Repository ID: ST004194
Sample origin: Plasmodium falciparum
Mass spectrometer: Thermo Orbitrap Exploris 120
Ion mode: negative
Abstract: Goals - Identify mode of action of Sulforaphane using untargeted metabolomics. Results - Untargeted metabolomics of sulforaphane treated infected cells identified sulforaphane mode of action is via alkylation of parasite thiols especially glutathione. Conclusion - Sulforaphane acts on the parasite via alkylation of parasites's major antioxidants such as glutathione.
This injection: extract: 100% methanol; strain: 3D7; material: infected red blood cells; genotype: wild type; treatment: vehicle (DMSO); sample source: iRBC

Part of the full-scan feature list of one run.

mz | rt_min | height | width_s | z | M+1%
674.642 | 14.55 | 2.7e5 | 27 | - | -
712.598 | 14.55 | 2.3e5 | 23 | 1 | 47
650.598 | 14.55 | 2.3e5 | 25 | - | -
536.730 | 14.55 | 2.3e5 | 30 | - | -
614.640 | 14.55 | 2.0e5 | 27 | - | -
636.687 | 14.55 | 1.6e5 | 29 | - | -
74.968 | 14.55 | 1.2e5 | 25 | - | -
812.554 | 14.55 | 1.2e5 | 23 | - | -
890.465 | 14.55 | 1.2e5 | 22 | - | -
638.685 | 14.55 | 1.1e5 | 26 | - | -
694.619 | 14.55 | 9.8e4 | 21 | - | -
774.598 | 14.55 | 9.5e4 | 20 | 1 | 51
260.906 | 14.55 | 8.8e4 | 17 | - | -
695.618 | 14.55 | 7.7e4 | 17 | - | -
662.620 | 14.55 | 7.7e4 | 21 | - | -
526.706 | 14.55 | 7.2e4 | 7 | - | -
172.926 | 14.56 | 1.3e5 | 21 | - | -
888.466 | 14.56 | 1.1e5 | 26 | - | -
663.619 | 14.56 | 9.2e4 | 19 | - | -
392.784 | 14.56 | 7.5e4 | 31 | - | -
514.334 | 14.58 | 3.0e5 | 25 | - | -
200.903 | 14.58 | 1.5e5 | 22 | - | -
453.336 | 14.59 | 3.6e5 | 61 | - | -
850.510 | 14.61 | 1.1e5 | 24 | - | -
725.619 | 14.61 | 6.6e4 | 23 | - | -
154.915 | 14.62 | 5.7e5 | 8 | - | -
121.041 | 14.74 | 1.6e5 | 6 | - | -
121.041 | 14.87 | 1.4e5 | 10 | - | -
294.851 | 14.87 | 7.1e4 | 17 | - | -
220.887 | 14.90 | 3.1e5 | 17 | - | -
165.041 | 14.90 | 1.4e5 | 4 | - | -
611.403 | 14.90 | 1.1e5 | 46 | - | -
103.004 | 14.90 | 8.2e4 | 67 | - | -
254.863 | 14.90 | 8.1e4 | 17 | - | -
342.825 | 14.91 | 8.6e4 | 12 | - | -
307.151 | 14.93 | 5.6e5 | 17 | - | -
116.928 | 14.96 | 3.6e5 | 11 | - | -
260.880 | 14.97 | 1.1e5 | 12 | - | -
172.917 | 14.97 | 6.7e4 | 22 | - | -
165.041 | 14.99 | 1.6e5 | 12 | - | -
121.041 | 15.00 | 1.3e5 | 11 | - | -
308.154 | 15.00 | 7.9e4 | 15 | - | -
172.958 | 15.02 | 5.1e5 | 9 | - | -
204.913 | 15.02 | 7.6e4 | 17 | - | -
238.889 | 15.02 | 6.9e4 | 13 | - | -
729.521 | 15.04 | 7.1e4 | 29 | 1 | 46
100.986 | 15.05 | 8.1e4 | 35 | - | -
195.051 | 15.07 | 8.0e4 | 40 | - | -
172.958 | 15.08 | 5.9e5 | 19 | - | -
166.984 | 15.08 | 2.8e5 | 30 | - | -
490.306 | 15.08 | 1.5e5 | 30 | - | -
547.317 | 15.10 | 7.9e4 | 28 | - | -
154.947 | 15.11 | 8.0e4 | 28 | - | -
165.019 | 15.13 | 5.4e5 | 163 | - | -
191.020 | 15.13 | 4.2e5 | 10 | - | -
74.994 | 15.13 | 1.3e5 | 172 | - | -
548.311 | 15.13 | 8.2e4 | 24 | - | -
478.791 | 15.13 | 7.9e4 | 8 | - | -
398.824 | 15.16 | 1.4e5 | 8 | - | -
356.814 | 15.19 | 9.2e4 | 9 | - | -
362.822 | 15.19 | 7.3e4 | 8 | - | -
340.840 | 15.22 | 2.8e5 | 8 | - | -
90.971 | 15.22 | 2.1e5 | 170 | - | -
173.045 | 15.25 | 1.1e5 | 149 | - | -
131.082 | 15.30 | 3.0e5 | 4 | - | -
203.056 | 15.30 | 6.5e4 | 137 | - | -
569.265 | 15.33 | 7.3e5 | 8 | 1 | 30
165.041 | 15.33 | 1.4e5 | 7 | - | -
147.030 | 15.36 | 9.4e4 | 111 | - | -
190.044 | 15.36 | 8.2e4 | 21 | - | -
175.025 | 15.36 | 7.3e4 | 59 | - | -
117.929 | 15.37 | 2.0e5 | 21 | - | -
114.934 | 15.37 | 7.8e4 | 22 | - | -
195.906 | 15.39 | 4.3e5 | 20 | 1 | 9
134.017 | 15.39 | 6.5e4 | 62 | - | -
111.009 | 15.40 | 2.1e5 | 10 | - | -
272.883 | 15.40 | 1.7e5 | 24 | - | -
268.856 | 15.40 | 1.6e5 | 9 | - | -
192.911 | 15.40 | 1.2e5 | 25 | - | -
238.882 | 15.40 | 1.1e5 | 6 | - | -
264.952 | 15.40 | 7.9e4 | 32 | - | -
216.854 | 15.40 | 7.0e4 | 9 | - | -
196.976 | 15.42 | 2.3e5 | 8 | - | -
121.041 | 15.42 | 1.3e5 | 18 | - | -
300.854 | 15.42 | 1.1e5 | 11 | 1 | 13
358.850 | 15.42 | 1.1e5 | 11 | - | -
152.986 | 15.42 | 8.8e4 | 9 | - | -
549.296 | 15.43 | 4.4e5 | 7 | 1 | 23
500.773 | 15.43 | 3.5e5 | 7 | - | -
298.858 | 15.43 | 3.0e5 | 6 | - | -
249.876 | 15.43 | 2.7e5 | 8 | - | -
196.895 | 15.43 | 2.6e5 | 8 | - | -
276.847 | 15.43 | 2.6e5 | 9 | - | -
174.937 | 15.43 | 2.3e5 | 6 | - | -
257.865 | 15.43 | 2.0e5 | 8 | - | -
278.872 | 15.43 | 1.8e5 | 10 | - | -
274.872 | 15.43 | 1.6e5 | 8 | - | -
394.846 | 15.43 | 1.6e5 | 6 | - | -
118.942 | 15.43 | 1.4e5 | 7 | - | -
522.754 | 15.43 | 1.3e5 | 7 | - | -
165.041 | 15.43 | 1.3e5 | 7 | - | -
376.836 | 15.43 | 1.3e5 | 6 | - | -
338.817 | 15.43 | 1.2e5 | 5 | - | -
252.915 | 15.43 | 1.1e5 | 7 | - | -
196.885 | 15.43 | 1.0e5 | 6 | - | -
483.202 | 15.43 | 8.1e4 | 6 | - | -
271.858 | 15.43 | 8.1e4 | 10 | - | -
469.186 | 15.43 | 7.2e4 | 8 | 1 | 19
516.748 | 15.43 | 7.0e4 | 8 | - | -
196.902 | 15.43 | 6.7e4 | 16 | - | -
143.916 | 15.45 | 1.7e5 | 17 | - | -
260.867 | 15.45 | 1.7e5 | 8 | - | -
276.839 | 15.45 | 1.3e5 | 11 | - | -
298.830 | 15.45 | 9.0e4 | 11 | - | -
138.971 | 15.45 | 8.8e4 | 9 | - | -
158.926 | 15.45 | 8.6e4 | 7 | - | -
500.760 | 15.45 | 7.8e4 | 6 | - | -
146.921 | 15.45 | 6.7e4 | 8 | - | -
194.927 | 15.45 | 6.6e4 | 6 | - | -
576.768 | 15.45 | 6.5e4 | 6 | - | -
149.009 | 15.47 | 2.5e5 | 13 | - | -
282.856 | 15.47 | 1.8e5 | 11 | - | -
279.847 | 15.47 | 7.8e4 | 9 | - | -
138.932 | 15.47 | 6.7e4 | 10 | - | -
192.023 | 15.48 | 2.1e5 | 11 | - | -
112.937 | 15.57 | 8.3e4 | 12 | - | -
172.958 | 15.60 | 5.2e5 | 6 | - | -
166.054 | 15.67 | 2.5e5 | 24 | - | -
263.097 | 15.67 | 2.2e5 | 29 | 1 | 18
154.947 | 15.67 | 9.7e4 | 10 | - | -
513.329 | 15.76 | 7.4e5 | 18 | - | -
165.041 | 15.76 | 1.5e5 | 10 | - | -
121.041 | 15.76 | 1.3e5 | 37 | - | -
371.266 | 15.76 | 1.0e5 | 11 | 1 | 19
170.082 | 15.76 | 8.1e4 | 175 | - | -
370.234 | 15.76 | 7.3e4 | 26 | - | -
387.240 | 15.76 | 6.5e4 | 97 | - | -
597.435 | 15.77 | 1.9e5 | 12 | - | -
219.066 | 15.77 | 1.1e5 | 12 | - | -
319.063 | 15.79 | 5.6e5 | 10 | 1 | 5
203.089 | 15.79 | 1.4e5 | 13 | - | -
313.186 | 15.79 | 1.4e5 | 9 | 1 | 17
185.091 | 15.79 | 8.9e4 | 13 | - | -
331.184 | 15.79 | 7.2e4 | 8 | 1 | 21
489.303 | 15.80 | 1.9e5 | 35 | - | -
313.089 | 15.80 | 9.9e4 | 9 | - | -
569.265 | 15.82 | 5.2e5 | 19 | 1 | 31
169.098 | 15.82 | 2.4e5 | 31 | 1 | 10
265.057 | 15.82 | 8.0e4 | 12 | - | -
453.336 | 15.82 | 7.7e4 | 18 | - | -
166.054 | 15.83 | 2.8e5 | 8 | - | -
128.035 | 15.83 | 1.6e5 | 168 | - | -
224.166 | 15.83 | 8.4e4 | 30 | - | -
80.965 | 15.85 | 4.3e5 | 275 | - | -
396.304 | 15.90 | 6.4e4 | 29 | - | -
195.906 | 16.05 | 7.1e5 | 6 | 1 | 7
272.883 | 16.05 | 3.0e5 | 6 | - | -
192.911 | 16.05 | 2.1e5 | 6 | - | -
196.903 | 16.05 | 8.6e4 | 6 | - | -
485.160 | 16.05 | 7.1e4 | 6 | - | -
117.929 | 16.08 | 2.6e5 | 5 | - | -
114.934 | 16.08 | 9.4e4 | 6 | - | -
118.918 | 16.08 | 6.9e4 | 6 | - | -
121.041 | 16.11 | 1.1e5 | 9 | - | -
117.929 | 16.16 | 2.0e5 | 4 | - | -
166.054 | 16.22 | 3.7e5 | 25 | - | -
95.976 | 16.33 | 7.3e4 | 17 | - | -
191.020 | 16.34 | 4.3e5 | 6 | - | -
121.041 | 16.34 | 1.1e5 | 12 | - | -
116.929 | 16.36 | 4.1e5 | 7 | - | -
272.894 | 16.41 | 1.0e5 | 19 | - | -
208.934 | 16.42 | 7.7e4 | 27 | - | -
166.984 | 16.44 | 5.5e5 | 43 | - | -
254.884 | 16.44 | 6.7e4 | 18 | - | -
166.054 | 16.47 | 4.2e5 | 17 | - | -
121.041 | 16.48 | 1.2e5 | 17 | - | -
131.082 | 16.50 | 1.3e5 | 5 | - | -
133.014 | 16.51 | 6.1e5 | 26 | - | -
372.222 | 16.59 | 2.9e5 | 110 | - | -
178.060 | 16.61 | 7.7e4 | 20 | - | -
229.062 | 16.64 | 1.5e5 | 20 | - | -
597.387 | 16.65 | 1.5e5 | 52 | - | -
165.041 | 16.67 | 1.4e5 | 32 | - | -
385.163 | 16.67 | 7.7e4 | 15 | - | -
369.198 | 16.68 | 2.7e5 | 14 | 1 | 16
347.216 | 16.68 | 1.8e5 | 14 | 1 | 19
131.083 | 16.70 | 3.9e5 | 18 | - | -
239.140 | 16.70 | 3.0e5 | 132 | - | -
521.328 | 16.70 | 1.6e5 | 12 | 1 | 25
166.054 | 16.71 | 3.9e5 | 12 | - | -
195.086 | 16.71 | 2.1e5 | 22 | 1 | 12
384.192 | 16.71 | 1.6e5 | 18 | 1 | 15
213.084 | 16.71 | 1.3e5 | 20 | - | -
184.994 | 16.71 | 1.0e5 | 37 | - | -
460.190 | 16.71 | 8.6e4 | 21 | - | -
369.186 | 16.71 | 8.4e4 | 16 | - | -
195.906 | 16.77 | 2.9e5 | 4 | - | -
272.883 | 16.77 | 1.5e5 | 4 | - | -
117.929 | 16.77 | 1.0e5 | 5 | - | -
192.911 | 16.77 | 8.6e4 | 5 | - | -
